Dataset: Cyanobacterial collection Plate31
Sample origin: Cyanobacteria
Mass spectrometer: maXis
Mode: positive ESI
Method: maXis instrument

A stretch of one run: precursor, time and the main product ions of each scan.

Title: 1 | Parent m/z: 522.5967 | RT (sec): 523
#M/Z	Abund
129.1461	116
201.1320	95
229.1712	93
245.0809	80
268.2065	118
414.3763	97
439.2742	108
456.3416	254
520.3007	108
522.5963	999

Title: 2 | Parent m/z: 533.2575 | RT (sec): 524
#M/Z	Abund
471.2494	52
486.2044	53
487.2471	68
500.2187	176
501.2198	81
505.2593	105
515.2430	476
516.2470	228
517.2594	68
533.2537	999

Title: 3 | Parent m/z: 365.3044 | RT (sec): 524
#M/Z	Abund
147.1158	106
155.0897	96
156.1374	69
249.1200	70
267.1679	78
285.6989	70
286.3039	75
363.2085	87
363.2388	123
365.3012	999

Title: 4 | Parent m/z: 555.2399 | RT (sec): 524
#M/Z	Abund
235.0292	61
250.0443	48
257.2488	132
294.2338	103
301.2111	999
302.2118	207
404.3384	63
404.8467	92
413.3408	58
507.9170	48

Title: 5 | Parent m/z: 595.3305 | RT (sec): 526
#M/Z	Abund
465.2339	37
467.2817	35
479.2476	48
480.2524	39
523.2745	46
550.2772	33
551.2983	102
567.3066	84
593.2744	44
595.3287	999

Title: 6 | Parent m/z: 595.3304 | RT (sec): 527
#M/Z	Abund
450.2284	28
467.2781	44
479.2425	33
549.2893	34
551.2988	94
552.3100	44
567.3330	113
568.3185	43
593.2756	42
595.3282	999

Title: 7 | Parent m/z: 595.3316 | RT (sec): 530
#M/Z	Abund
461.2326	127
467.2898	132
505.2403	158
533.2628	240
534.2531	189
551.2932	144
568.3316	173
593.2772	999
593.7003	111
595.3253	812

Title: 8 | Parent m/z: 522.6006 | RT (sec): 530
#M/Z	Abund
134.8353	70
188.1702	83
221.0032	61
259.9768	61
270.3189	59
271.3199	61
279.1348	59
369.2085	72
456.3424	88
522.5978	999

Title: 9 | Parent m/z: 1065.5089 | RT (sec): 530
#M/Z	Abund
299.7796	88
430.9115	80
456.3427	125
533.2542	999
534.2578	276
535.2878	119
536.2575	119
555.2330	93
681.4266	96
733.8287	102

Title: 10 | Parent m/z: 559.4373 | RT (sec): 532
#M/Z	Abund
143.0781	52
180.1050	47
238.8065	50
257.1533	54
361.0160	52
439.2332	55
449.2797	56
549.2134	47
557.2603	60
559.4341	999

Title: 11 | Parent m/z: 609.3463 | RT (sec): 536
#M/Z	Abund
327.2269	999
328.2323	408
533.2596	165
534.2646	129
535.2712	116
562.2953	161
565.3138	151
591.3304	162
607.2927	625
609.3393	472

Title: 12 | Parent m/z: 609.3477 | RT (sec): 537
#M/Z	Abund
273.1584	150
327.2287	999
328.2287	386
329.2307	164
535.2714	252
536.2773	159
565.3204	518
592.3324	150
607.2909	227
609.3548	479

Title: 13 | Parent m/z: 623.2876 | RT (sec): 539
#M/Z	Abund
356.9212	127
435.2248	138
462.2090	138
476.2170	129
535.2301	160
563.2647	345
564.2667	350
621.2686	144
621.3993	154
623.2856	999

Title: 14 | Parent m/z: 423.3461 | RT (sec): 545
#M/Z	Abund
153.0940	125
154.0781	105
187.1487	130
217.2056	111
270.0881	132
273.1828	107
283.1087	107
323.1931	130
389.9624	107
423.3455	999

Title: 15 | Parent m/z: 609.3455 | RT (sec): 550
#M/Z	Abund
265.1944	64
493.2584	95
565.3185	134
566.2910	63
581.3506	116
582.3389	95
603.0025	74
606.4018	82
607.2920	82
609.3453	999

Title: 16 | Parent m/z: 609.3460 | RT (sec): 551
#M/Z	Abund
481.2994	46
493.2588	42
519.2729	31
538.2994	43
565.3145	100
566.3090	51
581.3454	81
582.3311	46
591.3297	33
609.3445	999

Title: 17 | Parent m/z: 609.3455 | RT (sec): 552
#M/Z	Abund
437.2674	48
463.2616	44
493.2668	38
507.2648	41
537.2878	62
563.3257	40
565.3174	101
566.3097	62
581.3558	56
609.3436	999

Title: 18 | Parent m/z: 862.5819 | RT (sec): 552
#M/Z	Abund
158.9659	110
194.9907	77
226.9529	87
379.2424	90
399.0943	79
506.3226	947
507.3280	449
508.3321	235
542.3477	78
862.5786	999

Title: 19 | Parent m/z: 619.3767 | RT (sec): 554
#M/Z	Abund
177.0836	309
234.0942	238
261.1362	241
325.1820	415
467.2791	238
529.3260	234
563.2659	973
591.2714	313
617.4194	471
619.3801	999

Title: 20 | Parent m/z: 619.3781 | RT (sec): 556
#M/Z	Abund
459.2008	170
477.2389	160
485.2473	187
499.2093	159
545.2541	999
546.2473	230
573.2562	369
574.2525	159
605.2883	344
619.3831	227

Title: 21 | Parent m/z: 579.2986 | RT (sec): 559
#M/Z	Abund
433.2384	160
460.2263	142
461.2356	196
523.3033	180
533.2551	228
561.2863	382
562.2886	191
563.3016	170
576.4695	134
579.2997	999

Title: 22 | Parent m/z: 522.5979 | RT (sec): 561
#M/Z	Abund
270.3174	124
271.3257	64
317.2417	48
395.2107	40
444.1400	41
517.0505	55
520.2705	42
520.4456	57
520.5880	42
522.5954	999

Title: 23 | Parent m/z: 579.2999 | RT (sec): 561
#M/Z	Abund
147.1177	100
237.1396	100
422.2457	138
459.2612	102
523.3250	133
561.2852	377
562.2956	187
563.2879	135
577.3528	115
579.2990	999

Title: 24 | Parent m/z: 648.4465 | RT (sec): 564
#M/Z	Abund
160.1266	75
167.1039	103
226.9485	96
286.2251	85
299.1617	77
405.2751	85
611.9135	82
645.4023	96
645.4367	126
648.4412	999

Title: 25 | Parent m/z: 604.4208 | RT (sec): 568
#M/Z	Abund
119.0867	53
128.9512	47
140.1087	47
185.1330	48
224.1205	63
282.1670	47
351.2295	50
375.0090	48
601.4228	106
604.4179	999

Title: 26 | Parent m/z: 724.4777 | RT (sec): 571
#M/Z	Abund
105.8479	93
259.1328	90
289.0973	90
314.1968	97
506.3235	999
507.3264	468
508.3210	108
663.3765	100
686.4228	92
724.4772	660

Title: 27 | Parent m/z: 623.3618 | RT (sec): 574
#M/Z	Abund
506.3234	65
546.2629	68
579.3247	201
580.3252	98
595.3520	131
605.3495	78
620.4110	265
620.9116	142
621.4158	78
623.3554	999

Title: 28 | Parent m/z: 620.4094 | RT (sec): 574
#M/Z	Abund
220.9431	279
506.3315	330
507.3159	307
545.2621	465
573.2528	270
579.3447	302
617.4130	400
617.9301	395
618.4211	279
620.4013	999

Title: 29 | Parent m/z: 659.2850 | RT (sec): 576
#M/Z	Abund
388.8482	87
584.2632	67
590.4689	74
600.2606	127
601.2746	97
605.3643	62
627.2527	109
641.2577	80
657.5444	125
659.2825	999

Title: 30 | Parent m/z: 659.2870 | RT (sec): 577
#M/Z	Abund
537.2277	81
538.2302	35
583.2634	37
599.2609	204
600.2717	100
609.2430	66
627.2534	113
641.2675	82
642.2734	38
659.2830	999

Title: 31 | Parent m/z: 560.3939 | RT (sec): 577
#M/Z	Abund
95.0854	57
148.0194	54
150.1286	63
181.0582	55
289.1342	54
431.2864	57
448.2721	63
503.2417	59
557.3417	70
560.3909	999

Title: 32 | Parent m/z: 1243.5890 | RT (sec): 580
#M/Z	Abund
362.9210	131
498.8949	105
607.2901	999
608.2894	657
609.2850	181
619.2922	207
629.2611	165
637.3077	873
638.3024	211
639.3144	110

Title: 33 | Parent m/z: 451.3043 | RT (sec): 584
#M/Z	Abund
119.0846	95
127.0362	92
135.1151	77
149.0992	95
149.1308	77
243.1355	99
343.2599	84
356.2906	84
371.3300	77
451.3058	999

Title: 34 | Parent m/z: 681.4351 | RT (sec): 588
#M/Z	Abund
231.0918	89
249.1360	85
255.1212	85
494.5728	87
589.2697	157
615.4049	90
662.8380	110
678.4404	163
679.4068	98
681.4333	999

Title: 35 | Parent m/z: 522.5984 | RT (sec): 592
#M/Z	Abund
184.8866	90
201.0763	37
241.0636	37
268.3013	37
270.3167	44
271.3162	53
413.2604	38
450.9654	40
506.3082	52
522.5977	999

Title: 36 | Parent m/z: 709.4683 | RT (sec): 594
#M/Z	Abund
133.0988	45
178.9658	50
216.9279	47
224.2376	46
494.5677	63
542.2151	47
554.3922	45
575.1548	45
705.5027	56
709.4686	999

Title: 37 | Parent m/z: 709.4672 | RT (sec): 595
#M/Z	Abund
226.9605	25
343.2237	24
392.2700	25
428.1033	29
498.8954	24
506.3338	30
541.4315	24
646.5256	24
707.4535	31
709.4671	999

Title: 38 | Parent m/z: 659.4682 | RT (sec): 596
#M/Z	Abund
160.0814	63
183.1108	46
216.1425	999
217.1441	107
218.1390	53
449.2871	376
475.3028	412
642.4328	50
643.4252	49
657.4705	61

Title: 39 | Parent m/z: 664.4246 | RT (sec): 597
#M/Z	Abund
215.1429	17
216.1450	32
363.1786	20
379.2492	17
449.2886	538
450.2941	88
475.3031	300
476.3056	102
477.3062	40
664.4233	999

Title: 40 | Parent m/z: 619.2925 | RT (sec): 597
#M/Z	Abund
485.2312	99
487.2526	120
532.2427	120
547.2772	131
559.2545	102
560.2762	118
591.2668	180
592.2713	336
617.4306	185
619.2924	999

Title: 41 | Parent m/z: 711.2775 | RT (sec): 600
#M/Z	Abund
148.0990	83
213.1324	83
226.9561	92
643.2830	999
644.2924	589
645.2837	150
665.2632	170
666.2628	110
707.4218	92
709.4658	314

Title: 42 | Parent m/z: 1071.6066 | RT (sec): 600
#M/Z	Abund
447.9049	60
449.3550	54
451.3031	106
461.2112	59
466.5522	53
472.5639	55
621.2976	75
643.2867	999
644.2861	412
645.2836	144

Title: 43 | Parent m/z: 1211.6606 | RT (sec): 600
#M/Z	Abund
573.4049	73
586.4086	72
587.4303	136
588.4280	94
593.4841	78
621.3026	80
622.2983	101
643.2875	999
644.2867	652
645.2940	193

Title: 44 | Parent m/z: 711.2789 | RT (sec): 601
#M/Z	Abund
188.1502	83
564.7115	79
571.4141	92
643.2870	999
644.2886	564
645.2809	190
665.2666	233
666.2825	103
708.4417	163
709.4663	154

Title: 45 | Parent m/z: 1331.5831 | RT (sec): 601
#M/Z	Abund
351.2242	101
623.3202	99
643.2868	999
644.2875	407
645.2837	101
665.2693	257
708.4502	130
711.2811	223
712.2598	148
713.2778	121

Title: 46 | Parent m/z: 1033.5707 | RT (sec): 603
#M/Z	Abund
226.9538	42
438.0751	31
481.2142	32
557.3975	31
595.1112	32
643.2899	999
644.2883	344
645.1224	35
645.2978	109
1031.6262	34

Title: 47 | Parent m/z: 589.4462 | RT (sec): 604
#M/Z	Abund
143.1094	55
293.1827	49
361.2357	202
362.2306	128
427.3741	50
436.4109	50
451.3712	59
576.4422	48
587.4387	233
589.4453	999

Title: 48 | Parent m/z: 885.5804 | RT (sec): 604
#M/Z	Abund
413.2680	352
414.2673	79
415.2812	74
494.5668	655
495.3008	999
495.5693	458
496.3008	342
496.5740	111
497.3070	107
885.5737	90

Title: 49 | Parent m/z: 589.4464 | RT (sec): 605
#M/Z	Abund
105.0779	53
158.9628	61
164.1382	53
241.0228	52
361.2404	431
362.2343	105
586.4307	74
586.5089	60
587.4249	160
589.4415	999

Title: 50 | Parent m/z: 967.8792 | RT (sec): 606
#M/Z	Abund
148.8582	118
158.9653	122
175.9501	107
209.1303	116
492.1631	118
494.5656	999
495.5683	130
495.5798	177
581.4302	179
726.0720	118

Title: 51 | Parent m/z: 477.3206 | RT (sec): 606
#M/Z	Abund
92.0819	57
144.1655	58
155.0922	69
223.1029	122
226.9382	55
249.0665	55
270.3163	67
363.2556	84
475.3267	88
477.3158	999

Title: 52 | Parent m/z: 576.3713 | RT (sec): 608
#M/Z	Abund
173.1368	92
199.1220	74
216.1422	83
275.1282	92
361.2333	457
362.2394	180
387.2524	388
388.2518	120
408.2256	65
576.3672	999

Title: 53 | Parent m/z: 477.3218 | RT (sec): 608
#M/Z	Abund
178.0924	944
195.2125	888
202.1525	851
214.1595	888
220.1098	962
234.0083	851
249.1484	870
323.2173	870
363.2478	999
442.2623	870

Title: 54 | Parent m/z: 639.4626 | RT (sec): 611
#M/Z	Abund
133.0798	176
361.2383	406
478.2270	212
531.3033	165
539.2484	189
560.2833	241
578.2849	218
619.2893	223
637.3013	913
639.4614	999

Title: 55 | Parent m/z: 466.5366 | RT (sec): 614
#M/Z	Abund
87.1167	28
179.1221	32
181.0880	28
187.0035	26
206.1254	25
209.8394	31
242.2970	27
256.1767	26
313.9997	27
466.5349	999

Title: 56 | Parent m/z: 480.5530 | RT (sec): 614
#M/Z	Abund
163.1508	85
221.1021	80
292.2734	68
340.8634	71
392.2689	85
400.2598	69
413.2614	91
477.3211	116
478.3221	100
480.5485	999

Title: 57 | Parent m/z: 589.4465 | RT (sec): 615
#M/Z	Abund
152.8871	12
293.1517	12
361.2347	124
362.2372	18
505.2886	14
509.9744	11
559.2172	11
587.4343	22
587.4980	15
589.4434	999

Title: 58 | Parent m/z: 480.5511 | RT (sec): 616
#M/Z	Abund
149.1500	100
158.9631	107
164.9223	115
167.8128	100
187.1476	98
289.9675	100
307.1880	102
457.4078	121
478.5589	104
480.5478	999

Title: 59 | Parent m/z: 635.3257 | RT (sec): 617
#M/Z	Abund
447.2184	51
461.2336	60
533.2555	67
535.2660	52
561.2852	473
562.2873	187
563.2979	230
564.3030	85
607.2897	75
635.3218	999

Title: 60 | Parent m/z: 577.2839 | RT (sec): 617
#M/Z	Abund
226.9566	119
421.2371	187
423.2575	104
489.2338	177
503.2420	450
504.2507	189
549.2841	621
552.2991	111
575.4039	140
577.2808	999

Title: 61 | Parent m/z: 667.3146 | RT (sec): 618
#M/Z	Abund
453.2413	108
465.2286	161
480.2568	135
503.2427	152
549.2754	155
593.2787	257
594.2809	126
635.2897	127
665.5379	114
667.3151	999

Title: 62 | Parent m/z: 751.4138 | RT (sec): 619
#M/Z	Abund
216.8593	87
226.9505	187
341.1311	92
440.2309	96
619.3611	87
709.3760	999
710.3813	373
711.3828	608
712.3844	251
749.4736	158

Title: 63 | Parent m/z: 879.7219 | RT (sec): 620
#M/Z	Abund
179.1431	117
336.9302	125
413.2637	151
451.3535	999
452.3596	699
487.3683	123
494.5612	184
533.2494	145
877.5640	141
879.7291	347

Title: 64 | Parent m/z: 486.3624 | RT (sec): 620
#M/Z	Abund
156.0555	106
211.2338	152
226.9505	115
382.2577	138
401.2790	115
428.2907	108
467.3528	104
477.2749	120
484.3401	108
486.3596	999

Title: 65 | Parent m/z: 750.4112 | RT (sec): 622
#M/Z	Abund
184.8889	104
463.3631	110
494.5653	112
506.3246	100
613.1454	110
709.3795	999
710.3810	540
710.4550	152
711.3797	450
712.3803	252

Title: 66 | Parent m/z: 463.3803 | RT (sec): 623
#M/Z	Abund
200.1709	335
212.2328	372
214.2585	423
226.9527	430
242.2804	343
279.1470	350
369.6623	452
373.3064	343
445.3825	496
463.3766	999

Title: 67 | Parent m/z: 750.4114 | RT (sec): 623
#M/Z	Abund
420.3373	104
506.3203	96
507.3253	80
653.3120	89
693.3577	87
709.3818	999
710.3820	518
711.3814	356
712.3802	149
750.4128	89

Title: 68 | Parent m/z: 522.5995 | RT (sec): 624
#M/Z	Abund
184.8915	51
226.9524	37
270.3191	51
337.0733	24
442.9370	22
506.3233	26
519.3564	29
520.4546	31
520.5853	52
522.5961	999

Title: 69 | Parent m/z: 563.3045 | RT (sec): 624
#M/Z	Abund
362.9263	68
433.2084	92
435.2496	131
447.2175	89
534.2623	79
535.2764	112
535.2959	161
536.2756	81
561.4838	191
563.3015	999

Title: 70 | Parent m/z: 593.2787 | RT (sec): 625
#M/Z	Abund
363.2516	82
421.2419	82
503.2442	632
504.2490	219
549.2883	217
550.2908	165
565.2812	112
590.4498	169
591.4586	241
593.2784	999

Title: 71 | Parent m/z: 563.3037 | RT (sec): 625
#M/Z	Abund
433.2045	85
447.2222	115
448.2215	100
449.2643	84
461.2362	79
534.2750	79
535.2790	259
535.3093	147
561.4729	154
563.3033	999

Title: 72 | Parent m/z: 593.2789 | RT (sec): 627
#M/Z	Abund
252.8835	134
421.2364	160
503.2476	999
504.2478	489
549.2859	367
550.2921	253
589.4417	164
590.4453	296
591.4628	336
593.2782	842

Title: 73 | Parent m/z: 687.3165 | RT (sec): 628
#M/Z	Abund
376.8535	107
466.3390	82
509.1908	193
510.2021	114
527.2098	148
541.2218	86
583.2433	94
642.2726	288
685.4387	269
687.3158	999

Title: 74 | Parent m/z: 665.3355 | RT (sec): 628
#M/Z	Abund
149.1356	126
259.2454	147
503.2463	145
559.2720	445
560.2755	480
587.2667	144
619.2916	142
663.4265	133
663.4617	196
665.3314	999

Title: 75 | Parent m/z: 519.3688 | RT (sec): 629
#M/Z	Abund
226.9420	128
270.3170	272
301.2870	118
310.3498	123
428.0610	113
465.2780	118
503.4565	130
517.4179	162
517.5177	324
519.3641	999

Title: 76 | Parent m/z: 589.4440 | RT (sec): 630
#M/Z	Abund
118.1221	132
137.0605	116
306.2470	114
359.2414	123
361.2373	253
363.2460	207
488.2160	143
503.2322	143
587.4313	230
589.4407	999

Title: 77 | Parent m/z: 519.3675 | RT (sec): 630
#M/Z	Abund
130.1573	191
184.8977	162
193.1965	177
243.1475	170
271.1651	173
392.9509	180
437.0468	180
492.5307	195
504.2424	170
519.3679	999

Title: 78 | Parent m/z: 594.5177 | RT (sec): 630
#M/Z	Abund
136.0743	114
170.9495	128
211.0693	114
226.9487	214
363.2510	240
364.2506	153
461.2767	135
503.2444	187
591.4603	999
592.4630	817

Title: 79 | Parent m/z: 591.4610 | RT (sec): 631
#M/Z	Abund
343.2107	120
361.2343	341
363.2491	291
408.7281	124
494.5612	133
503.2450	207
504.2432	141
549.2825	137
589.4439	978
591.4571	999

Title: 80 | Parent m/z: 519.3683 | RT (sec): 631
#M/Z	Abund
132.9946	684
243.9483	550
270.3113	887
271.3232	617
292.2657	527
351.2284	595
396.4571	550
516.5040	965
517.3878	999
517.5211	640

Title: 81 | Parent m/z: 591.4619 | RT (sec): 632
#M/Z	Abund
184.8883	113
252.8806	91
361.2401	174
362.2475	97
363.2510	556
364.2522	107
475.2724	116
503.2448	123
589.4465	831
591.4575	999

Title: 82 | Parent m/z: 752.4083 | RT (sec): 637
#M/Z	Abund
226.9584	54
693.3508	95
695.3481	62
709.3788	999
710.3830	531
711.3783	659
712.3819	205
713.3818	68
749.5004	155
750.4997	190

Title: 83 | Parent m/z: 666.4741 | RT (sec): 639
#M/Z	Abund
191.1095	42
226.9517	85
283.2564	71
506.3234	999
507.3254	359
508.3309	97
559.2563	45
664.4445	70
664.9392	60
666.4667	332

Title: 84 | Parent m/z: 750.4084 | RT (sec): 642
#M/Z	Abund
655.3121	51
693.3506	63
694.3583	36
695.3417	37
709.3813	999
710.3849	550
711.3796	551
712.3870	240
713.3850	51
746.6198	26

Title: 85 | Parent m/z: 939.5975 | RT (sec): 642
#M/Z	Abund
109.1018	114
158.9628	143
226.9534	351
299.1801	114
507.2954	116
583.4733	118
625.2009	206
631.2317	130
937.5449	118
939.5938	999

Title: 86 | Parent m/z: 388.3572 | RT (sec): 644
#M/Z	Abund
102.0459	38
117.8717	39
184.8914	85
226.9545	38
252.8830	38
286.8354	42
332.7488	43
359.1974	58
380.8716	38
388.3564	999

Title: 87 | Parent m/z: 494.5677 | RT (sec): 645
#M/Z	Abund
158.9653	17
191.7943	13
242.2855	83
271.3226	12
364.0226	12
451.3526	13
453.8111	14
479.3750	13
492.5638	29
494.5668	999

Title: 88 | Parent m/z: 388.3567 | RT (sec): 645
#M/Z	Abund
149.0241	42
160.0973	49
178.9868	44
188.9960	48
207.1788	42
232.2560	45
252.8727	47
319.2986	47
386.1800	43
388.3541	999

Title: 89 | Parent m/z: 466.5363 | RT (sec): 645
#M/Z	Abund
214.2596	32
224.0048	34
241.1291	30
242.2780	82
243.2197	34
270.3276	40
277.0442	35
382.2594	36
403.7483	30
466.5327	999

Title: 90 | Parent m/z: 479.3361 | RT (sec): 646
#M/Z	Abund
120.0814	43
189.1707	42
223.0941	59
226.9750	47
229.0787	43
242.2816	114
271.3293	42
368.7150	46
477.3509	56
479.3336	999

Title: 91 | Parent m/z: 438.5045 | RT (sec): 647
#M/Z	Abund
137.1305	75
155.0307	110
156.9996	90
184.0541	81
301.2041	85
303.2143	98
390.8670	87
395.3536	77
399.9732	77
438.5016	999

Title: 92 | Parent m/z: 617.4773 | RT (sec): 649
#M/Z	Abund
146.1297	87
219.0692	80
345.1242	68
361.2352	156
389.2632	71
409.2204	75
561.2988	77
615.4526	163
615.5051	89
617.4697	999

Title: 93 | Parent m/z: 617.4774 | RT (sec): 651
#M/Z	Abund
361.2385	109
362.2517	70
363.2600	97
389.2574	84
390.2708	62
517.5223	63
547.1832	75
615.4003	64
615.4522	108
617.4786	999

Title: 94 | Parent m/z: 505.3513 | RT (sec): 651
#M/Z	Abund
184.8900	144
188.9847	106
223.0921	146
242.2903	110
270.3206	164
400.4033	104
474.7012	121
502.4026	154
503.3361	110
505.3457	999

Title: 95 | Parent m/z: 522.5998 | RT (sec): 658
#M/Z	Abund
149.1383	17
184.8908	36
270.3157	34
271.3210	35
316.2404	18
320.8622	21
464.5207	25
519.3654	19
520.5886	77
522.5981	999

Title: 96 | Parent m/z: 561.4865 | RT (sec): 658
#M/Z	Abund
158.9736	87
174.0186	77
360.1597	71
416.8010	71
422.8853	81
558.5599	104
559.3779	147
559.4328	229
559.4747	161
561.4858	999

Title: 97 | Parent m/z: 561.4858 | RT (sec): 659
#M/Z	Abund
109.0993	68
130.1614	73
177.0764	72
226.9512	112
322.2409	70
559.0839	84
559.3839	69
559.4414	110
559.4799	142
561.4827	999

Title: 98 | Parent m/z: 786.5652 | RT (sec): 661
#M/Z	Abund
158.9604	137
226.9504	164
279.0823	118
382.2342	310
383.2422	122
384.2447	104
719.4699	109
729.5074	204
783.5938	108
786.5632	999

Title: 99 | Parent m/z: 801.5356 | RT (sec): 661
#M/Z	Abund
125.0227	62
226.9511	143
233.9566	62
430.9131	85
498.9108	72
730.5788	76
757.4885	91
799.5131	86
799.5834	125
801.5323	999

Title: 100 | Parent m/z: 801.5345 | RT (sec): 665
#M/Z	Abund
191.1116	16
226.9503	19
493.2597	12
507.2750	13
581.3104	21
582.3110	27
757.5071	27
758.5065	15
773.5381	17
801.5282	999
